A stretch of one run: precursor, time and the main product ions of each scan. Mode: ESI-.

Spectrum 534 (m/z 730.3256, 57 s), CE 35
strong (>30%): 100.934 115.921 129.893 148.172 158.976 262.803 337.404 347.958 437.339 443.974 462.286 538.115 552.339 594.388 602.419 622.767 641.449 667.584 675.833 684.434

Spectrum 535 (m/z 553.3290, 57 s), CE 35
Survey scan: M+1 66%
strong (>30%): 100.933 104.900 112.985 115.920 152.994 158.974 162.817 175.948 181.928 440.106 507.854

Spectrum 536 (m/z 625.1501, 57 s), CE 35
strong (>30%): 100.933 158.975 196.824 220.925 245.007 288.048 305.059 315.061 328.036 341.339

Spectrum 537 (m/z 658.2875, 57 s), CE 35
strong (>30%): 480.295 612.391
medium (5-30%): 91.921 100.933 158.975 375.238 377.102 462.284 493.699 604.703

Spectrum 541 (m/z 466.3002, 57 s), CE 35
strong (>30%): 77.909 80.026 105.022 110.147 117.928 241.871 328.365 371.652

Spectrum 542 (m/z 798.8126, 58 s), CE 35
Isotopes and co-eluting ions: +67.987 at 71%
strong (>30%): 105.021 170.817 194.827 228.192 250.205 266.149 279.748 322.902 449.477 516.410 623.141

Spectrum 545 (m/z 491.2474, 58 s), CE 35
strong (>30%): 100.933 115.920 158.974
medium (5-30%): 104.974 155.158 182.230 205.837 246.128 331.267 467.247 477.418

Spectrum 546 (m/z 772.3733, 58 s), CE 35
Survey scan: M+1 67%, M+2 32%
strong (>30%): 100.933 115.920 158.974 671.336 726.473
medium (5-30%): 104.957 113.077 236.021 258.751 262.156 619.947 706.282

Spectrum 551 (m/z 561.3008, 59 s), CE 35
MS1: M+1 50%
strong (>30%): 104.980 112.985 140.906 251.241 307.076 413.790

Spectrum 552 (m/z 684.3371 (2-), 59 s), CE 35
strong (>30%): 173.403
medium (5-30%): 127.563 143.555 158.270 173.413 179.239 194.678 198.723 199.105 206.384 339.978 504.137 632.618 651.024 788.900 1079.272

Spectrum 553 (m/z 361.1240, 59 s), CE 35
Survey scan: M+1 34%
strong (>30%): 61.988
medium (5-30%): 86.002 105.015 170.220 188.026 309.039

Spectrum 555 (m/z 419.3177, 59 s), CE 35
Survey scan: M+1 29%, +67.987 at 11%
strong (>30%): 89.024 148.956 357.281
medium (5-30%): 84.057 101.106 136.850 161.970 252.726

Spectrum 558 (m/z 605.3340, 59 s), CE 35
strong (>30%): 100.933 115.920 158.975
medium (5-30%): 88.890 100.936 226.821 251.896 298.858

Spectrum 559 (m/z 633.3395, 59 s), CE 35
strong (>30%): 89.034 217.915 264.822 611.860

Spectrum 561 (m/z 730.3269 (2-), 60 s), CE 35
strong (>30%): 173.405
medium (5-30%): 133.694 140.214 151.044 158.974 159.869 180.420 184.537 207.363 214.448 283.153 307.815 312.640 552.334 687.462 885.467 923.752 1431.221

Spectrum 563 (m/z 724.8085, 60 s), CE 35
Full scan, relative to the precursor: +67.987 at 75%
strong (>30%): 101.849 112.985 213.117 248.900 316.888 384.875 544.271

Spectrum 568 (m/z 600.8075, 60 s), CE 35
strong (>30%): 87.023 95.108 260.871 297.148 314.947 328.859 464.834 534.211

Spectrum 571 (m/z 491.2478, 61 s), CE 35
strong (>30%): 100.933 115.920 158.975
medium (5-30%): 71.895 105.071 174.011 212.830 222.976 245.007 412.480 441.843 445.353

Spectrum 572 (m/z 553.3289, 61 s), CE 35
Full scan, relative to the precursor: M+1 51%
strong (>30%): 100.933 158.974 201.096 264.259 307.911

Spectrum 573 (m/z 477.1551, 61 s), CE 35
strong (>30%): 477.156
medium (5-30%): 223.866 287.108 306.912 441.380

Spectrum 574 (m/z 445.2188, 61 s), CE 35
strong (>30%): 68.995 112.985
medium (5-30%): 104.953
weak (<5%): 67.038 68.993 209.025 260.917 281.188 436.022

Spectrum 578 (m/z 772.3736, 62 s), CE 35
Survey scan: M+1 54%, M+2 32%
strong (>30%): 100.933 105.011 115.920 129.868 158.974 172.004 411.386 462.286 570.579

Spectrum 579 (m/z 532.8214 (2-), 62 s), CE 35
strong (>30%): 173.407 260.872
medium (5-30%): 108.275 108.479 108.766 112.408 112.897 115.367 140.281 155.067 192.928 201.320 218.769 233.521 322.747 325.883 328.859 331.657 337.765 396.847 779.563

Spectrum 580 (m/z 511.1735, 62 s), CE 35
strong (>30%): 102.956 112.985 137.058 158.974 190.000 238.930 271.295 292.953 306.917 315.061 333.071 465.169

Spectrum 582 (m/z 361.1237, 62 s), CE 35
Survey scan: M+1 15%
strong (>30%): 61.988
medium (5-30%): 104.999 143.903 200.985 225.130 227.058 313.286 315.840

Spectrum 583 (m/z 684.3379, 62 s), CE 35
strong (>30%): 85.953 104.971 112.985 126.966 231.031 235.267 240.182 307.717 368.043 586.850 638.412

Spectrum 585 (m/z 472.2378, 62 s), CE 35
strong (>30%): 111.979 145.041 243.089 356.171 398.464 401.785

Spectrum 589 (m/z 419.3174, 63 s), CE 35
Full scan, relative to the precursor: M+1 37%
strong (>30%): 89.024 148.956 357.282
medium (5-30%): 84.084 84.908 102.969 110.083 185.820 275.094 346.244

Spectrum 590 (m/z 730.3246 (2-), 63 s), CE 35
strong (>30%): 147.295 147.304 147.313 147.323 158.975 173.400 173.409 552.334 594.380 684.432
medium (5-30%): 127.933 131.674 147.331 152.992 159.182 170.152 170.768 192.895 240.825 250.660 402.621 406.087 462.285 679.196 795.639 890.443 1053.343 1121.545 1121.922 1356.537

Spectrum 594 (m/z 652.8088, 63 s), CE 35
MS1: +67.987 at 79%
strong (>30%): 173.406
medium (5-30%): 84.513 94.336 128.281 137.797 142.536 192.264 312.874 391.281

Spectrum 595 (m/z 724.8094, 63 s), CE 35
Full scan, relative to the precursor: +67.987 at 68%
strong (>30%): 112.985 248.899 252.186 316.889 439.122 520.851

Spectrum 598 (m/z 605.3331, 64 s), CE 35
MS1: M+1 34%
strong (>30%): 100.933 115.920 158.975
medium (5-30%): 138.980 496.840 498.075 536.470

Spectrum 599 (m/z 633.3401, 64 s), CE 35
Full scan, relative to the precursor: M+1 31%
strong (>30%): 99.892 104.028 111.066 136.849 208.976 213.913 225.844 282.275 540.942 626.451

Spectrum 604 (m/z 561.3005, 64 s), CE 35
strong (>30%): 112.985 219.169 231.082 238.271 348.315 458.755 467.046

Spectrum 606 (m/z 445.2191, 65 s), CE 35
strong (>30%): 68.995 112.985
medium (5-30%): 87.922 104.953 276.864 344.863

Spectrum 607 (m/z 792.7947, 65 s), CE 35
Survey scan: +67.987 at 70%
strong (>30%): 90.069 105.042 127.132 139.862 248.898 303.866 339.377 456.960 520.849 538.444 595.328 619.116 678.563 690.295

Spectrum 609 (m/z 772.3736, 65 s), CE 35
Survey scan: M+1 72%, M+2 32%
strong (>30%): 100.933 115.920 149.970 158.974 470.847 549.602 594.382 649.019
medium (5-30%): 85.924

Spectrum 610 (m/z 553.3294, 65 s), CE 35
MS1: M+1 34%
strong (>30%): 85.081 100.933 107.024 115.920 158.974 194.138 290.819 308.338 348.906 349.733 364.180 482.184 522.884 550.110

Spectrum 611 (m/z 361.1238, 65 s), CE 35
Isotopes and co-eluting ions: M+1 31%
strong (>30%): 61.988
medium (5-30%): 67.063 134.961 159.174

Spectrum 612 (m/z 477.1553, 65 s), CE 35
strong (>30%): 477.155
medium (5-30%): 103.991 153.862 223.866 273.883 329.727

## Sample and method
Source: Homo sapiens
Mass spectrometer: Obitrap ID-X Tribrid
Time: 2-10 days (fresh, pre-placement)
Decomposition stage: Fresh
Clinical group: deceased body donor
Method: HILIC, negative ESI, metabolomics
Material: tibial bone
Study: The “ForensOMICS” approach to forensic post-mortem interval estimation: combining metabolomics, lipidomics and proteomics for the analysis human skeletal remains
